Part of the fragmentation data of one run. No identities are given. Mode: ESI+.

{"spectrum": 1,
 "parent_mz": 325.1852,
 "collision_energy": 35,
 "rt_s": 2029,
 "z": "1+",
 "mzs": [268.175, 269.230, 162.951, 307.268, 212.058, 213.120, 289.040, 315.837, 313.820, 279.142],
 "intensities": [100, 96, 5, 5, 4, 2, 2, 2, 1, 1]}

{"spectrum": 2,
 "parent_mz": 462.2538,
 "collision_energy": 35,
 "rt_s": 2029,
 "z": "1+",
 "mzs": [284.167, 283.143, 445.944, 209.114, 445.169, 210.154, 301.094, 417.133, 287.107],
 "intensities": [100, 67, 5, 3, 3, 3, 2, 1, 1]}

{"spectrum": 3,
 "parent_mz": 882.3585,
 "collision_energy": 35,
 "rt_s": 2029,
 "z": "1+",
 "mzs": [720.288, 864.534, 598.237, 360.101, 821.184, 603.361, 311.355, 762.106, 823.516, 573.270],
 "intensities": [100, 86, 39, 36, 35, 33, 31, 29, 29, 17]}

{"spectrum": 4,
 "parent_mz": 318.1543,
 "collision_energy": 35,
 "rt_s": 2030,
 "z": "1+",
 "mzs": [300.793, 265.153, 246.984, 205.004, 229.068, 187.044, 179.974, 179.109, 120.942, 156.091],
 "intensities": [100, 80, 56, 56, 36, 17, 7, 7, 4, 3]}

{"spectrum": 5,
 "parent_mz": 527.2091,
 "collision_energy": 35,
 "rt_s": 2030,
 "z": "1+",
 "mzs": [366.342, 367.327, 365.290, 511.388, 483.159, 339.029, 434.956, 510.725, 487.132, 400.278],
 "intensities": [100, 97, 31, 18, 11, 8, 8, 7, 6, 5]}

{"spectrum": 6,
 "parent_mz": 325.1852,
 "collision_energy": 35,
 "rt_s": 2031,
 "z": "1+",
 "mzs": [268.208, 269.199, 162.895, 306.994, 212.162, 262.875, 213.199],
 "intensities": [100, 80, 8, 6, 3, 2, 2]}

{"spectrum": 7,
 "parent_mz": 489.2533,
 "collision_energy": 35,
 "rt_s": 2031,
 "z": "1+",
 "mzs": [283.182, 472.227, 209.200, 344.146, 481.579, 446.308, 326.114, 311.036, 430.964, 361.230],
 "intensities": [100, 11, 8, 8, 5, 4, 3, 3, 3, 2]}

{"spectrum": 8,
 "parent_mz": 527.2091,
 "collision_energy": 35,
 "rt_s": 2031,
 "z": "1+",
 "mzs": [366.257, 367.302, 365.131, 510.399, 511.276, 408.407, 482.917, 441.077, 485.152, 390.969],
 "intensities": [100, 89, 46, 14, 10, 8, 6, 6, 5, 5]}

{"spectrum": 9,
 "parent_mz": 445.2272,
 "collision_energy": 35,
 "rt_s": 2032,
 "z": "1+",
 "mzs": [316.270, 427.319, 401.071, 385.040, 439.058, 245.167, 298.017, 309.039, 230.076, 370.017],
 "intensities": [100, 73, 44, 42, 40, 31, 28, 26, 26, 21]}

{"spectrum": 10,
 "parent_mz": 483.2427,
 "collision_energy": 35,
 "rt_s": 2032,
 "mzs": [321.151, 465.294, 464.548, 441.528, 439.265, 379.086, 437.257, 460.802, 393.230, 407.868],
 "intensities": [100, 38, 15, 9, 9, 6, 6, 5, 5, 5]}

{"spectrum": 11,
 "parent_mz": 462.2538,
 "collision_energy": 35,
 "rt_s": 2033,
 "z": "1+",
 "mzs": [283.252, 209.207, 444.971, 444.204],
 "intensities": [100, 3, 2, 2]}

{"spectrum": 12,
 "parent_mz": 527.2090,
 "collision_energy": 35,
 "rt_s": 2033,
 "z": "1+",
 "mzs": [367.266, 366.274, 365.245, 511.362, 441.318, 480.818, 349.666, 493.365, 474.861, 484.020],
 "intensities": [100, 65, 55, 49, 13, 10, 8, 8, 7, 6]}

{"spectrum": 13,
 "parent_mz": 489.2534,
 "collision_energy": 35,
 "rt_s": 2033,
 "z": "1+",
 "mzs": [283.164, 472.195, 344.246, 209.073, 361.160, 311.141, 446.256, 328.368, 437.220, 326.199],
 "intensities": [100, 7, 6, 6, 5, 4, 4, 3, 3, 3]}

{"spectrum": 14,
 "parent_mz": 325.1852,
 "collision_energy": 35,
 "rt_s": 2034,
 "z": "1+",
 "mzs": [133.051, 176.998, 239.158, 221.119, 283.192, 309.092, 317.791, 250.940, 265.098, 270.260],
 "intensities": [100, 36, 22, 19, 16, 14, 6, 4, 4, 4]}

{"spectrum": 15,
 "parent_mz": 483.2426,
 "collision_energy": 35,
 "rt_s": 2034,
 "mzs": [321.253, 465.225, 303.005, 283.205, 466.359, 363.296, 393.338, 267.331, 419.461, 233.284],
 "intensities": [100, 26, 11, 9, 9, 7, 4, 4, 3, 3]}

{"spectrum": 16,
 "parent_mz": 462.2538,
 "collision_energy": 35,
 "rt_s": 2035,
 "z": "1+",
 "mzs": [283.089, 444.485, 209.049],
 "intensities": [100, 3, 2]}

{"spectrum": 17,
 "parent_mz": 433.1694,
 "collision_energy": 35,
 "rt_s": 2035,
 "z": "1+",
 "mzs": [415.194, 283.136, 423.889, 271.020, 389.079, 414.322, 343.136, 397.105, 387.145, 266.278],
 "intensities": [100, 78, 66, 53, 46, 29, 27, 22, 22, 20]}

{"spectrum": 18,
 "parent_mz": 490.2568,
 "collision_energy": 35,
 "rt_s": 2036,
 "mzs": [283.184, 472.184, 209.138, 311.169, 343.788, 328.173, 473.272, 446.306, 361.257, 326.127],
 "intensities": [100, 13, 5, 4, 3, 3, 2, 2, 2, 2]}

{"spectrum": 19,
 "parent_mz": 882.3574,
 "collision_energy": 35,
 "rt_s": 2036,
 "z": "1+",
 "mzs": [754.336, 808.410, 635.484, 748.897, 521.036, 431.095, 830.370, 638.342, 459.026, 656.577],
 "intensities": [100, 72, 63, 43, 23, 23, 21, 17, 17, 15]}

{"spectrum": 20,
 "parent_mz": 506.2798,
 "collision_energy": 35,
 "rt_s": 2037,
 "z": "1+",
 "mzs": [327.179, 488.771],
 "intensities": [100, 2]}

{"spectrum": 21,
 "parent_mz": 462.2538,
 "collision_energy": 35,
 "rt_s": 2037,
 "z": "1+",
 "mzs": [283.176, 209.161, 444.347, 206.996, 445.092],
 "intensities": [100, 3, 3, 1, 1]}

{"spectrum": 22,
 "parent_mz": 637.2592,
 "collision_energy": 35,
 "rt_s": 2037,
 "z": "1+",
 "mzs": [205.004, 187.994, 474.120, 475.302, 337.013, 619.209, 472.279],
 "intensities": [100, 44, 5, 2, 2, 1, 1]}

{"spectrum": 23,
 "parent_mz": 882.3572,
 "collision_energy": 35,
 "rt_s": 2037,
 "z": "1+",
 "mzs": [847.132, 451.234, 721.258, 658.845, 450.233, 559.289, 641.403, 401.233, 865.171, 639.284],
 "intensities": [100, 100, 99, 56, 56, 56, 36, 33, 31, 21]}

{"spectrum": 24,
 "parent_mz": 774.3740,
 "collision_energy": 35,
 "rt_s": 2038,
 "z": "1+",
 "mzs": [756.272, 526.537, 729.773, 611.932, 620.133, 288.079, 610.502, 626.785, 719.883, 525.821],
 "intensities": [100, 67, 64, 49, 35, 34, 34, 22, 21, 21]}

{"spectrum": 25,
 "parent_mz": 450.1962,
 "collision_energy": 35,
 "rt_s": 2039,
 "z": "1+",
 "mzs": [144.993, 217.067, 234.935, 300.899, 162.799, 252.743, 258.919, 295.164, 265.120, 204.876],
 "intensities": [100, 98, 94, 56, 39, 35, 28, 27, 26, 26]}

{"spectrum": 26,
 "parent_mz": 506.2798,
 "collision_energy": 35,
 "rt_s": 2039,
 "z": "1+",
 "mzs": [327.165, 489.074],
 "intensities": [100, 1]}

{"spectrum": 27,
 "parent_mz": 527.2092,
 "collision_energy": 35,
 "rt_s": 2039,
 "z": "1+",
 "mzs": [365.344, 483.305, 396.278, 204.989, 188.127, 482.382, 481.483, 508.323, 509.261, 439.239],
 "intensities": [100, 47, 33, 27, 25, 20, 15, 13, 11, 9]}

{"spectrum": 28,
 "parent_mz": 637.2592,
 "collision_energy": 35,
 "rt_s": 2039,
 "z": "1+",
 "mzs": [204.991, 188.002, 474.324, 475.156, 337.163, 473.149, 505.089, 619.002],
 "intensities": [100, 42, 7, 2, 2, 1, 1, 1]}

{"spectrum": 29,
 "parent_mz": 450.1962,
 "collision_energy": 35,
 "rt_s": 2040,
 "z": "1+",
 "mzs": [235.006, 217.085, 144.970, 300.995, 162.927, 252.775, 295.076, 205.002, 265.121, 432.802],
 "intensities": [100, 92, 84, 50, 37, 33, 31, 24, 22, 21]}

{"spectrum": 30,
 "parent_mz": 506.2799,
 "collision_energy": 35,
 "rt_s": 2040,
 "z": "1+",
 "mzs": [327.207, 177.065, 489.088],
 "intensities": [100, 1, 1]}

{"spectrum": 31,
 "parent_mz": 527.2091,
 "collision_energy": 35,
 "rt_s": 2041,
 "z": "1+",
 "mzs": [365.140, 483.350, 205.035, 509.308, 188.109, 517.663, 396.063, 482.249, 510.321, 346.346],
 "intensities": [100, 66, 29, 25, 14, 13, 11, 10, 7, 5]}

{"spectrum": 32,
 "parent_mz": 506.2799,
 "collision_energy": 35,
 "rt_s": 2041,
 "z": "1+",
 "mzs": [328.254, 327.236, 489.255, 490.062, 177.109],
 "intensities": [100, 54, 3, 2, 1]}

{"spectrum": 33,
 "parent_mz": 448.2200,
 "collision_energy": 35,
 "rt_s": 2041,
 "mzs": [430.034, 287.201, 268.093, 402.217, 411.899, 266.965, 301.128, 434.372, 319.346, 358.436],
 "intensities": [100, 62, 49, 41, 37, 37, 36, 33, 33, 26]}

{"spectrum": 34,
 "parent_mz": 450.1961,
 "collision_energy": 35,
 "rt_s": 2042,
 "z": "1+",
 "mzs": [144.992, 234.936, 217.169, 300.823, 294.885, 265.021, 163.102, 252.834, 258.761, 204.985],
 "intensities": [100, 98, 96, 60, 44, 33, 32, 30, 28, 23]}

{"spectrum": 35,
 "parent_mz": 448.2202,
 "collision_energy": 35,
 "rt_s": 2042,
 "mzs": [287.345, 412.115, 184.075, 297.254, 319.273, 374.449, 430.435, 431.451, 313.234, 129.014],
 "intensities": [100, 34, 21, 17, 17, 16, 15, 15, 11, 11]}

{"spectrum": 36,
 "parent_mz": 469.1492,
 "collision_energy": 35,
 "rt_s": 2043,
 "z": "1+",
 "mzs": [451.042, 306.193, 305.163, 205.937, 433.248, 307.244, 288.118, 368.210, 220.140, 378.342],
 "intensities": [100, 50, 17, 14, 7, 7, 7, 6, 3, 3]}

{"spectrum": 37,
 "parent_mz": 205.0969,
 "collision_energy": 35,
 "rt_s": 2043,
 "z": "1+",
 "mzs": [187.987],
 "intensities": [100]}

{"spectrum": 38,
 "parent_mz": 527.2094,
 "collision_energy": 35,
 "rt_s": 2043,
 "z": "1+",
 "mzs": [365.263, 483.232, 482.429, 509.286, 517.482, 508.287, 205.055, 481.262, 363.233, 396.231],
 "intensities": [100, 91, 53, 31, 23, 12, 12, 8, 7, 6]}

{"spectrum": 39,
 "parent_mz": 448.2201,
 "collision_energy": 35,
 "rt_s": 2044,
 "mzs": [286.300, 287.254, 430.297, 403.444, 268.171, 386.213, 359.128, 342.058, 269.066, 394.486],
 "intensities": [100, 95, 39, 35, 27, 21, 20, 19, 17, 16]}

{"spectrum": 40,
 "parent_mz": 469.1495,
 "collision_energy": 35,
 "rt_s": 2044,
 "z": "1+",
 "mzs": [451.269, 306.110, 307.167, 205.966, 450.087, 425.414, 368.075, 432.977, 369.250, 432.002],
 "intensities": [100, 34, 11, 7, 5, 5, 4, 4, 4, 4]}

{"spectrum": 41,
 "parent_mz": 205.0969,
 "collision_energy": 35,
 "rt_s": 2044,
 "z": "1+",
 "mzs": [188.027],
 "intensities": [100]}

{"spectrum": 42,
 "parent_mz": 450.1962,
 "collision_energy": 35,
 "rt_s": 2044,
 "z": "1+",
 "mzs": [236.018, 144.938, 218.135, 234.930, 145.988, 301.856, 433.368, 289.167, 217.047, 295.968],
 "intensities": [100, 82, 75, 68, 67, 61, 59, 56, 54, 38]}

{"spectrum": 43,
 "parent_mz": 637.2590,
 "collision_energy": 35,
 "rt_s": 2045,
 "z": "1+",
 "mzs": [205.002, 206.077, 188.078, 189.050, 297.160, 327.346, 620.106, 506.164, 326.171, 476.160],
 "intensities": [100, 61, 37, 28, 17, 15, 8, 7, 6, 5]}

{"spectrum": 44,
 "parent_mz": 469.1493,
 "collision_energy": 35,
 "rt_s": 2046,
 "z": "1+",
 "mzs": [451.243, 306.142, 450.150, 305.354, 368.103, 307.143, 288.142, 206.108, 433.180, 369.183],
 "intensities": [100, 34, 14, 10, 9, 9, 9, 6, 5, 4]}

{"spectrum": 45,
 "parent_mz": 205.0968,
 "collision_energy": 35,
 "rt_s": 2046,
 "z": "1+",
 "mzs": [187.969],
 "intensities": [100]}

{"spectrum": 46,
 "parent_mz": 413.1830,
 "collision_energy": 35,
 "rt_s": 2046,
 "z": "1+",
 "mzs": [251.091, 233.064, 394.989, 394.297, 375.900, 350.897, 403.931, 147.075, 349.311, 221.017],
 "intensities": [100, 98, 62, 17, 9, 5, 5, 4, 4, 4]}

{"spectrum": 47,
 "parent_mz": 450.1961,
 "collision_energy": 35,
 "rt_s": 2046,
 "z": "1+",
 "mzs": [218.157, 235.872, 289.147, 144.974, 146.081, 234.950, 301.992, 433.208, 217.115, 168.103],
 "intensities": [100, 92, 88, 68, 67, 61, 58, 49, 48, 36]}

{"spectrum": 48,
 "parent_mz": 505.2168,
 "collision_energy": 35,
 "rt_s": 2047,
 "mzs": [487.345, 333.132, 335.044, 240.069, 239.092, 329.296, 469.351, 373.271, 365.750, 488.144],
 "intensities": [100, 73, 67, 40, 40, 30, 24, 24, 23, 21]}

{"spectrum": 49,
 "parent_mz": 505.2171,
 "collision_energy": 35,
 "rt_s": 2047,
 "mzs": [333.167, 487.354, 486.706, 335.171, 205.101, 160.008, 423.971, 488.040, 461.025, 343.158],
 "intensities": [100, 78, 38, 35, 27, 20, 20, 20, 19, 17]}

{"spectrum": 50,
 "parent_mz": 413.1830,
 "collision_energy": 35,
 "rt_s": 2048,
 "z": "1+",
 "mzs": [251.173, 233.087, 395.217, 361.770, 397.262, 404.078, 327.198, 150.083, 346.895, 339.157],
 "intensities": [100, 80, 56, 25, 10, 9, 8, 7, 5, 5]}

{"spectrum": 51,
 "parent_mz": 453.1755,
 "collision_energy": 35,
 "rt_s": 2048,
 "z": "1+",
 "mzs": [435.243, 417.231, 291.179, 436.236, 273.240],
 "intensities": [100, 12, 6, 2, 2]}

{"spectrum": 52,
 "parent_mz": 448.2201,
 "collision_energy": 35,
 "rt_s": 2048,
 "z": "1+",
 "mzs": [287.072, 413.852, 431.098],
 "intensities": [100, 11, 1]}

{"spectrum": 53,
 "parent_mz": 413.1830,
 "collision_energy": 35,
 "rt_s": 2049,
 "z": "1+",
 "mzs": [251.001, 233.102, 395.251, 403.855, 405.153, 358.859, 308.039, 274.318, 119.074, 267.198],
 "intensities": [100, 80, 58, 9, 3, 3, 3, 3, 3, 2]}

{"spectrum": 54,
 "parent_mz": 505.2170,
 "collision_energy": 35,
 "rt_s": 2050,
 "mzs": [487.176, 329.195, 333.237, 335.196, 240.263, 239.245, 204.980, 358.339, 488.202, 460.918],
 "intensities": [100, 54, 42, 42, 37, 31, 27, 23, 19, 14]}

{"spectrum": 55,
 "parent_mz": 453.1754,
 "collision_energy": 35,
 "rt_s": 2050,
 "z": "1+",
 "mzs": [435.229, 417.234, 291.124, 436.259, 273.227],
 "intensities": [100, 12, 6, 4, 2]}

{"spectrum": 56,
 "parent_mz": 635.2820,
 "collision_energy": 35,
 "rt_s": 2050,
 "mzs": [472.220, 473.344, 412.904, 233.072, 251.140, 327.177, 394.978, 617.188, 328.235, 503.076],
 "intensities": [100, 35, 27, 20, 16, 7, 6, 5, 2, 2]}

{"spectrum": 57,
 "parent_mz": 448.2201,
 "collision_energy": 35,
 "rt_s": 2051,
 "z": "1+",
 "mzs": [287.040, 413.901, 413.258, 431.074],
 "intensities": [100, 9, 2, 2]}

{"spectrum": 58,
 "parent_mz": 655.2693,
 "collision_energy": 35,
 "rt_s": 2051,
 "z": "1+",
 "mzs": [205.033, 188.064, 397.199, 415.091, 379.111, 277.137, 248.791, 414.367, 396.428, 637.341],
 "intensities": [100, 35, 15, 13, 4, 3, 2, 2, 2, 2]}

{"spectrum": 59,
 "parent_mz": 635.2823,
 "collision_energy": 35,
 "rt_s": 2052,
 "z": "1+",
 "mzs": [472.178, 412.987, 473.206, 233.088, 251.066, 395.090, 617.061, 327.314, 412.282, 394.331],
 "intensities": [100, 44, 43, 36, 28, 14, 10, 9, 6, 4]}

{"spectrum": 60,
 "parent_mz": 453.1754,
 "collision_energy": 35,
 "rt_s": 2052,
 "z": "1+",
 "mzs": [435.230, 417.237, 291.097, 436.322, 273.105],
 "intensities": [100, 10, 6, 3, 2]}

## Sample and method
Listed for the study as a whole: Petroselinum crispum, blank sample
Instrument: LTQ-FT (Thermo Fisher Scientific)
Sample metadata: tissue: shoot; cultivar: Paramount; organism: Petroselinum crispum
Title: LC-MS analysis of parsley
